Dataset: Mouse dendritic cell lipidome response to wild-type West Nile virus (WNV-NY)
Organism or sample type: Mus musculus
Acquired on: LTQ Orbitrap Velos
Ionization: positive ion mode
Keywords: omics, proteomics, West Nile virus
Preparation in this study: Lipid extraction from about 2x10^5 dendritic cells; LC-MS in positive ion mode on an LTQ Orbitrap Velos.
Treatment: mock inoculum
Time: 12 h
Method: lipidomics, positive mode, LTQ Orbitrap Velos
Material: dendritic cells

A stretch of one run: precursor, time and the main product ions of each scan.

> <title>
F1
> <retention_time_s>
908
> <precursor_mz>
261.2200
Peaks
- 107.1036	36
- 121.1374	38
- 127.1026	31
- 133.0778	38
- 135.0990	97
- 145.0374	35
- 147.0938	74
- 149.1292	88
- 159.1599	76
- 161.1129	71
- 163.1152	176
- 173.2184	50
- 175.1526	49
- 177.1254	105
- 179.1424	46
- 187.0741	63
- 201.1092	32
- 203.2366	32
- 205.1175	53
- 215.1499	48
- 219.2370	56
- 233.1903	117
- 243.1655	999
- 243.9492	37

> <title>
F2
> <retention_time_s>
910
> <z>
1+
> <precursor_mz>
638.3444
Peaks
- 112.9812	32
- 197.9592	33
- 222.0505	69
- 229.0463	43
- 261.2224	40
- 267.0719	33
- 268.0392	190
- 286.0513	114
- 337.0248	36
- 389.8844	40
- 393.0878	66
- 394.0927	90
- 447.1719	92
- 461.5255	39
- 495.7888	36
- 525.1857	82
- 526.1879	267
- 581.2458	132
- 582.2512	999

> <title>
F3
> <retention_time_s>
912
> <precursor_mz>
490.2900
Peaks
- 116.9691	138
- 117.0113	46
- 195.0377	999
- 271.2901	31
- 284.0482	96
- 361.1023	39
- 417.1610	174
- 434.1186	33
- 455.2802	48

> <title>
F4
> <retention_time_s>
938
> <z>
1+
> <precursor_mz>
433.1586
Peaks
- 159.1448	32
- 215.1253	106
- 223.0153	116
- 245.0044	144
- 279.1321	309
- 321.0448	389
- 323.0398	50
- 335.1758	82
- 377.1501	999
- 387.3102	106
- 415.2050	121
- 416.3790	108

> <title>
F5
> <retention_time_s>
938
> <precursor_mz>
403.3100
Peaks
- 267.3011	32
- 273.2369	35
- 329.3945	47
- 333.3060	40
- 341.3034	37
- 347.1363	999
- 371.2468	49
- 375.3086	51
- 385.3517	309
- 386.3171	50

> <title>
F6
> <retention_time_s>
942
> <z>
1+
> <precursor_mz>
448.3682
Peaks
- 385.3056	999
- 393.1195	299
- 403.2733	930
- 403.9209	47
- 430.2831	63
- 431.3220	211

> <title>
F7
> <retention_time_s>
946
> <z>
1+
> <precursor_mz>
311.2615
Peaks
- 203.1951	51
- 221.2058	145
- 239.1919	999
- 257.1754	85
- 275.2499	33
- 293.2386	321

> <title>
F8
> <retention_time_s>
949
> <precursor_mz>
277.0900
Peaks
- 161.1820	38
- 165.1748	35
- 193.0421	999
- 203.1529	58
- 221.1012	218
- 231.1998	126
- 233.0863	505
- 235.1245	97
- 241.2460	44
- 242.1924	37
- 249.1375	257
- 259.1283	642
- 260.1539	120

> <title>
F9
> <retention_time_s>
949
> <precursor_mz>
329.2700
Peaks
- 98.9852	999
- 174.9934	98
- 176.9904	48
- 195.0378	49
- 268.2656	52
- 312.2343	59

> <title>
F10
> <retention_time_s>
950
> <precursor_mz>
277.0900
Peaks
- 132.9904	48
- 149.1980	46
- 161.0939	43
- 163.2056	38
- 193.0121	999
- 203.0831	61
- 209.1018	40
- 221.0696	231
- 231.1906	105
- 233.0291	536
- 235.1480	88
- 241.1807	98
- 242.2742	38
- 249.0722	279
- 259.0891	758
- 260.1942	123

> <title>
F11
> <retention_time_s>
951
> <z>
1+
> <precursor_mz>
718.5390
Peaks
- 155.1915	71
- 159.1424	142
- 173.0872	246
- 175.1168	285
- 213.2033	74
- 215.2070	74
- 217.1569	67
- 231.1053	658
- 233.1965	315
- 271.1592	429
- 273.0934	78
- 289.2095	658
- 291.2414	383
- 329.2413	177
- 347.2131	999
- 349.2123	183
- 367.3262	96
- 387.2926	125
- 405.3550	791
- 407.3311	174
- 421.3091	69
- 425.3891	121
- 463.4176	435
- 465.3644	331
- 483.4542	109
- 520.7196	92
- 521.5529	272
- 523.5171	135
- 577.5934	441
- 579.4681	248
- 637.3502	374
- 654.5377	695
- 686.4844	127
- 691.9813	68
- 700.4661	136
- 701.3762	137

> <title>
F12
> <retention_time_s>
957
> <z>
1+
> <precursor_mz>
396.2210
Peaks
- 126.0925	85
- 133.0292	47
- 193.0665	351
- 233.0622	58
- 249.0925	53
- 259.0780	75
- 277.0884	999
- 318.2130	342
- 326.1396	48
- 336.2236	252
- 355.2182	36
- 378.2341	235

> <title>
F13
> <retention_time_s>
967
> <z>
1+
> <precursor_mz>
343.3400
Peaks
- 123.0102	324
- 195.1404	999
- 280.2654	439
- 292.0496	374
- 299.8286	425
- 301.7655	304
- 325.2225	655

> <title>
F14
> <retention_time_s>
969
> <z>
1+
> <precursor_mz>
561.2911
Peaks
- 217.1009	213
- 353.1893	77
- 447.1729	281
- 503.2363	999
- 505.1663	37

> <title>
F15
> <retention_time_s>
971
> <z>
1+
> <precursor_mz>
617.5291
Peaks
- 229.1613	39
- 230.1648	31
- 283.2210	32
- 320.3194	761
- 323.0504	38
- 333.3900	42
- 339.1858	85
- 403.2262	38
- 423.3026	43
- 434.3719	39
- 437.3653	30
- 472.3467	65
- 475.9295	33
- 506.3289	38
- 512.4401	43
- 520.1147	35
- 525.4443	40
- 527.3686	36
- 554.2316	30
- 557.3314	41
- 559.4339	333
- 561.2131	51
- 573.2827	59
- 574.2214	50
- 575.3022	52
- 576.0308	38
- 577.5223	46
- 581.4719	123
- 582.4401	63
- 583.8292	68
- 585.2739	74
- 586.3585	64
- 599.4155	317
- 600.4795	999
- 608.1783	53
- 609.1778	337

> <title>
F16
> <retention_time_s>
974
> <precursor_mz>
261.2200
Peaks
- 121.1108	39
- 135.0334	118
- 147.0043	73
- 149.0704	142
- 153.0617	155
- 159.1408	46
- 161.0647	74
- 163.1116	281
- 173.1138	71
- 175.1898	35
- 177.0759	121
- 187.1471	66
- 205.1715	35
- 215.1080	45
- 219.1932	46
- 233.2303	101
- 243.1559	999
- 243.7644	45

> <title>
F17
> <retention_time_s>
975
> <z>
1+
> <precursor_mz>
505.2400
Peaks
- 108.0455	64
- 149.0366	20
- 165.0329	42
- 181.0274	39
- 217.1008	451
- 218.1042	373
- 219.1050	182
- 283.1123	20
- 298.1313	25
- 299.1347	25
- 313.1224	53
- 316.1418	17
- 331.1332	19
- 353.1917	44
- 354.1938	52
- 355.1964	139
- 369.1858	136
- 373.2076	21
- 448.1763	158
- 449.1808	571
- 505.2443	999

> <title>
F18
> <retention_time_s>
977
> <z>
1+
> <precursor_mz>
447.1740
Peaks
- 135.1180	67
- 149.0375	121
- 217.1008	999
- 241.0646	75
- 297.1278	349
- 315.1385	72
- 391.1109	43
- 418.1661	34
- 447.1732	305

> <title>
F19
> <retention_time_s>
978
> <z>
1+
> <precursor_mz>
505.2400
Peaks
- 217.0198	53
- 218.0312	50
- 354.1783	33
- 355.1751	46
- 369.1674	76
- 447.1941	67
- 448.1826	395
- 449.1968	999
- 487.4104	34

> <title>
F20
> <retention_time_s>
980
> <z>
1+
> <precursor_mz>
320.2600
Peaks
- 105.1362	39
- 121.0913	93
- 146.9870	33
- 149.1003	70
- 172.1139	71
- 180.1080	39
- 197.1156	68
- 211.1451	64
- 222.2572	33
- 223.2350	182
- 257.2638	53
- 260.9413	30
- 264.2182	78
- 273.2220	68
- 274.3000	43
- 275.1631	77
- 284.1989	47
- 285.3296	82
- 292.2827	92
- 302.2961	999
- 303.2457	583
- 304.1719	105

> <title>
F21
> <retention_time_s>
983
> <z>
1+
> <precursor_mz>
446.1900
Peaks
- 241.2118	146
- 335.1881	139
- 353.2277	84
- 361.1107	151
- 390.1414	44
- 417.1741	999

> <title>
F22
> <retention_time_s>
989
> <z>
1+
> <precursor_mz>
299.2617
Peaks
- 211.2128	40
- 243.2372	30
- 253.2960	79
- 263.2889	63
- 264.2911	213
- 281.2154	652
- 282.2527	999

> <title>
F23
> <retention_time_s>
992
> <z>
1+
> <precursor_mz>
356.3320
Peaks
- 108.0457	405
- 141.0182	152
- 231.9522	150
- 255.2017	133
- 255.7237	126
- 285.0134	532
- 286.0126	982
- 287.0097	508
- 298.1135	234
- 318.2420	656
- 342.1035	158
- 343.0798	130
- 356.3371	999

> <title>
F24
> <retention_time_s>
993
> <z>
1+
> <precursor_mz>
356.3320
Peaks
- 175.1948	49
- 199.1468	50
- 200.2136	48
- 227.0856	42
- 238.2137	55
- 251.1529	59
- 255.1797	164
- 256.1353	238
- 265.2688	65
- 267.1835	127
- 268.0492	57
- 269.0970	170
- 276.0058	59
- 283.1613	118
- 284.1914	166
- 287.0510	45
- 293.2362	102
- 296.3295	274
- 297.3140	161
- 299.3342	49
- 301.1811	109
- 303.2225	73
- 310.3333	94
- 311.1921	543
- 313.0396	204
- 315.1830	94
- 316.2680	39
- 318.3769	160
- 320.2826	107
- 321.3078	112
- 324.3112	114
- 325.2610	71
- 326.3289	70
- 338.2161	846
- 339.3310	999
- 340.2755	79

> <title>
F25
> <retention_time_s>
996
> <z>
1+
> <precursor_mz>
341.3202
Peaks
- 278.2775	31
- 281.2202	261
- 296.2506	999
- 299.2033	216
- 323.2283	83

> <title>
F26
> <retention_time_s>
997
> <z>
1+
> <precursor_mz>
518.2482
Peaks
- 184.1389	51
- 299.2196	33
- 354.3930	34
- 381.4228	32
- 434.3704	62
- 449.2037	44
- 450.3567	133
- 455.3980	125
- 457.7431	36
- 460.3501	34
- 462.2906	31
- 463.2389	51
- 473.3580	72
- 475.0435	47
- 483.4812	121
- 486.3955	122
- 500.2708	260
- 501.3096	999
- 507.4910	38
- 509.5431	48

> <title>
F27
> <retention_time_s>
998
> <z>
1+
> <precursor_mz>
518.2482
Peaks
- 435.3127	33
- 449.2682	40
- 450.2622	75
- 455.2542	92
- 462.3514	50
- 463.1904	96
- 473.3922	37
- 482.4521	32
- 483.3456	66
- 486.3376	35
- 500.4297	266
- 501.3088	999
- 507.0456	73

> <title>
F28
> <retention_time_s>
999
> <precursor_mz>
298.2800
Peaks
- 245.2175	34
- 263.1602	172
- 280.2624	107
- 281.1732	999

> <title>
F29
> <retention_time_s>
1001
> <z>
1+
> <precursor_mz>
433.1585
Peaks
- 215.1122	103
- 222.9721	97
- 227.0027	31
- 244.9616	133
- 271.2477	36
- 279.0821	279
- 320.9845	465
- 322.9233	57
- 335.1464	91
- 377.0659	999
- 415.2881	63
- 416.3091	46
- 433.1620	300

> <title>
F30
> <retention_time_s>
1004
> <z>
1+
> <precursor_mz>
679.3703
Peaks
- 184.0971	72
- 266.0977	71
- 321.2393	90
- 350.1519	67
- 353.2401	107
- 382.2688	94
- 424.1753	115
- 427.2270	67
- 429.4842	84
- 447.5429	73
- 457.3817	80
- 462.3545	81
- 464.4647	106
- 491.3976	77
- 531.6227	71
- 535.3386	88
- 550.4686	139
- 569.0612	197
- 574.2959	117
- 576.0992	77
- 584.9223	78
- 611.8707	124
- 619.3724	229
- 621.3664	116
- 627.9317	229
- 632.9489	155
- 634.7563	137
- 643.8013	203
- 644.6643	66
- 646.2939	177
- 657.2805	118
- 659.3849	101
- 661.5868	549
- 662.5123	999
- 668.0826	268
- 671.1542	95

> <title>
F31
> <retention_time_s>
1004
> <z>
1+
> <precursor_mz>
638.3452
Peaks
- 147.1182	154
- 148.1223	49
- 175.9844	41
- 181.0275	182
- 235.1883	47
- 239.0511	58
- 268.0385	104
- 286.0509	82
- 304.8497	50
- 314.1282	57
- 337.0266	277
- 338.0284	186
- 369.1843	85
- 370.1899	125
- 393.0888	293
- 394.0939	354
- 470.1273	88
- 525.1863	209
- 526.1882	585
- 530.6263	44
- 581.2466	106
- 582.2513	999

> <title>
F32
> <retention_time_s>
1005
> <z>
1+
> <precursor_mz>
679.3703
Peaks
- 277.1928	40
- 296.2737	37
- 345.1475	33
- 351.2140	50
- 366.1917	61
- 382.2207	36
- 397.2697	35
- 423.2269	58
- 441.2792	78
- 442.6720	46
- 452.2950	41
- 453.2937	44
- 477.5267	59
- 479.4259	54
- 487.3757	32
- 512.5104	39
- 529.2911	75
- 549.4388	37
- 550.3780	60
- 568.6207	135
- 581.4420	63
- 585.4451	41
- 594.4282	33
- 601.4815	42
- 605.4718	69
- 614.0331	42
- 619.2102	67
- 622.3649	39
- 627.2003	100
- 627.9632	168
- 633.4913	44
- 637.4352	90
- 650.1766	105
- 661.3319	391
- 662.4815	999
- 668.6243	88

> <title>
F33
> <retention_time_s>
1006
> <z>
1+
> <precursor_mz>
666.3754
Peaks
- 223.0535	30
- 271.2079	58
- 279.1169	93
- 335.1801	115
- 433.1593	42
- 453.1263	61
- 509.1899	360
- 565.2530	162
- 621.3157	999

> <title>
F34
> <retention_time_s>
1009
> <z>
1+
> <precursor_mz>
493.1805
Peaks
- 369.1810	999
- 393.0799	882
- 437.1089	235
- 449.1360	563

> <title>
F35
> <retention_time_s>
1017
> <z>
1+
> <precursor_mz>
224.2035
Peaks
- 111.1234	112
- 121.0717	395
- 127.0884	148
- 134.9929	145
- 147.1939	112
- 149.1313	507
- 165.2071	247
- 178.0976	706
- 179.1934	195
- 180.9065	94
- 182.1429	177
- 183.0020	92
- 188.9198	999
- 192.1840	183
- 196.0367	158
- 208.1229	812
- 208.9561	87

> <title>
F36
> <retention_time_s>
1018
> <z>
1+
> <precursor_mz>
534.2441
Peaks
- 449.0235	127
- 471.3862	71
- 473.9355	39
- 478.1921	40
- 489.3377	32
- 506.4463	208
- 515.4703	69
- 516.5864	312
- 517.2791	999

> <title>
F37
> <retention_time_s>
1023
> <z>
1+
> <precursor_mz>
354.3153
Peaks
- 128.0161	68
- 175.0833	447
- 183.1656	45
- 193.1990	46
- 216.2044	33
- 223.1648	132
- 226.2361	55
- 231.1904	53
- 238.2128	33
- 249.1233	46
- 264.1232	55
- 267.0314	145
- 280.2985	198
- 282.2552	99
- 285.0370	37
- 296.2089	363
- 297.1619	283
- 298.2274	181
- 309.3019	998
- 318.3624	101
- 326.3806	182
- 327.3157	40
- 336.2331	999
- 337.3062	596
- 340.3570	60

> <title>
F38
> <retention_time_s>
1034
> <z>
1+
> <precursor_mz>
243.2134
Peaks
- 97.0075	51
- 109.1459	105
- 119.1499	132
- 121.1294	181
- 131.1232	270
- 133.0410	102
- 135.1016	303
- 145.1092	445
- 147.1285	265
- 149.1914	54
- 159.1330	510
- 161.1731	325
- 163.1457	31
- 173.0779	999
- 173.8890	46
- 175.1120	104
- 183.0911	101
- 187.1198	930
- 189.0899	53
- 201.1148	666
- 209.2617	37
- 211.0325	369
- 215.1737	442
- 225.1848	372
- 226.0913	74
- 243.2171	43

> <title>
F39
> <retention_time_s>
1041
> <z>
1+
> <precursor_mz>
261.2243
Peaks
- 135.0414	54
- 147.0966	44
- 149.1487	74
- 161.1530	62
- 163.1253	144
- 173.1603	48
- 175.2147	76
- 177.1753	88
- 187.1814	62
- 201.2141	31
- 205.1612	48
- 215.1649	60
- 233.2491	131
- 243.2086	999

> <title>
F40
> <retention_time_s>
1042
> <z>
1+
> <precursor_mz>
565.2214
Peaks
- 91.8652	35
- 99.0270	67
- 114.9958	36
- 120.9836	67
- 149.0701	44
- 159.0806	40
- 211.0213	108
- 215.1453	122
- 223.0536	180
- 239.7739	32
- 271.2066	102
- 279.1184	93
- 281.2982	154
- 282.2817	692
- 299.3083	123
- 309.3279	118
- 310.3134	791
- 327.3425	46
- 353.0045	218
- 377.0942	52
- 409.0669	999
- 414.9176	39
- 437.7370	33
- 445.8122	36
- 453.1263	72
- 465.1310	80
- 509.1905	71
- 554.0103	35
- 565.2191	117
